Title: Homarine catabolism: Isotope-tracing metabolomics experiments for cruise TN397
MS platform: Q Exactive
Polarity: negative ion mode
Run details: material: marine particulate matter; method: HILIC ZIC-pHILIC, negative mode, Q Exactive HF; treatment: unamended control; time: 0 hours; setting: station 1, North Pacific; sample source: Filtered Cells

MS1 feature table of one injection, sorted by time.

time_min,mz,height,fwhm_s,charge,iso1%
22.04,119.0479,5.5e4,23,-,-
22.04,243.1002,4.3e4,9,-,-
22.06,136.9391,9.7e4,9,-,-
22.06,227.0577,5.1e4,28,-,-
22.06,211.0736,4.5e4,14,-,-
22.06,152.9169,4.3e4,9,-,-
22.08,118.9411,6.4e4,9,-,-
22.09,115.0754,2.6e5,23,-,-
22.09,61.0097,1.1e5,14,-,-
22.09,283.2645,5.5e4,43,-,-
22.11,117.0196,1.1e5,22,-,-
22.11,93.0197,7.1e4,14,-,-
22.11,192.9719,5.0e4,9,-,-
22.12,133.0398,2.1e5,49,-,-
22.12,214.0804,6.8e4,38,-,-
22.12,190.0618,5.5e4,32,-,-
22.12,170.0466,5.1e4,7,-,-
22.12,119.0434,4.7e4,14,-,-
22.12,83.0320,4.6e4,18,-,-
22.12,121.0033,4.3e4,9,-,-
22.17,121.0591,6.4e4,81,-,-
22.19,66.0166,6.5e4,38,-,-
22.19,146.0463,4.3e4,16,-,-
22.20,117.0190,1.0e5,10,-,-
22.20,149.9619,4.7e4,63,-,-
22.22,107.0369,1.0e5,12,-,-
22.22,159.0304,9.7e4,13,-,-
22.22,200.0939,8.6e4,23,-,-
22.22,117.0448,8.0e4,31,-,-
22.22,243.1000,5.1e4,13,-,-
22.22,134.0545,4.7e4,13,-,-
22.22,96.0274,4.7e4,7,-,-
22.23,99.0189,4.1e5,35,-,-
22.23,157.0513,4.0e5,98,-,-
22.23,135.0303,1.5e5,7,-,-
22.23,188.0574,1.1e5,23,-,-
22.23,96.0444,6.4e4,72,-,-
22.23,151.0698,4.7e4,27,-,-
22.23,124.0142,4.6e4,33,-,-
22.25,61.0017,4.6e5,6,-,-
22.25,114.0186,2.1e5,138,-,-
22.25,61.9982,1.2e5,119,-,-
22.25,109.0033,7.3e4,16,-,-
22.25,213.0890,5.4e4,11,-,-
22.25,139.0616,4.4e4,34,-,-
22.25,170.0566,4.3e4,13,-,-
22.25,108.0322,4.3e4,7,-,-
22.26,61.0167,5.6e5,9,-,-
22.26,69.0163,5.6e4,15,-,-
22.28,228.0699,6.5e4,25,-,-
22.28,112.0506,6.1e4,53,-,-
22.29,104.0243,1.8e5,48,-,-
22.29,88.0393,4.4e4,16,-,-
22.31,99.0077,6.2e4,76,-,-
22.33,112.9845,5.1e4,30,-,-
22.33,149.0824,4.5e4,9,-,-
22.34,202.0731,1.7e5,17,-,-
22.34,199.0621,8.2e4,10,-,-
22.34,137.0711,5.2e4,38,-,-
22.34,172.0705,4.8e4,5,-,-
22.34,241.0845,4.6e4,9,-,-
22.34,124.0587,4.3e4,14,-,-
22.36,207.0884,6.4e4,30,-,-
22.36,220.0838,5.1e4,8,-,-
22.37,122.0238,5.6e4,21,-,-
22.39,61.0269,8.3e4,19,-,-
22.39,180.0773,7.3e4,36,-,-
22.39,114.0550,4.9e4,41,-,-
22.40,103.0291,4.5e4,44,-,-
22.42,140.0457,2.1e5,40,-,-
22.42,201.0778,1.2e5,34,-,-
22.42,61.0359,1.0e5,12,-,-
22.42,177.0412,8.2e4,23,-,-
22.42,196.0625,7.2e4,21,-,-
22.42,218.0680,6.8e4,17,-,-
22.42,103.0390,6.5e4,57,-,-
22.42,164.0652,6.5e4,31,-,-
22.42,185.0463,5.9e4,46,-,-
22.42,83.0320,5.8e4,15,-,-
22.42,272.9244,5.1e4,29,-,-
22.42,106.0162,5.0e4,11,-,-
22.42,226.0734,4.7e4,19,-,-
22.42,255.1001,4.4e4,30,-,-
22.44,117.0197,1.6e5,11,-,-
22.44,147.0556,7.5e4,40,-,-
22.44,156.0406,6.2e4,16,-,-
22.44,100.9982,4.7e4,10,-,-
22.44,93.0002,4.6e4,27,-,-
22.45,109.9410,4.7e4,45,-,-
22.47,136.9391,7.0e4,9,-,-
22.48,143.0453,4.9e4,6,-,-
22.50,146.0715,1.6e5,65,-,-
22.50,203.0934,8.2e4,23,-,-
22.50,230.1047,7.0e4,27,-,-
22.50,232.0841,6.7e4,98,-,-
22.52,61.0088,1.7e5,43,-,-
22.52,220.0838,5.7e4,5,-,-
22.53,143.0705,4.5e4,13,-,-
22.56,146.0463,4.4e4,7,-,-
22.58,61.0174,4.9e5,5,-,-
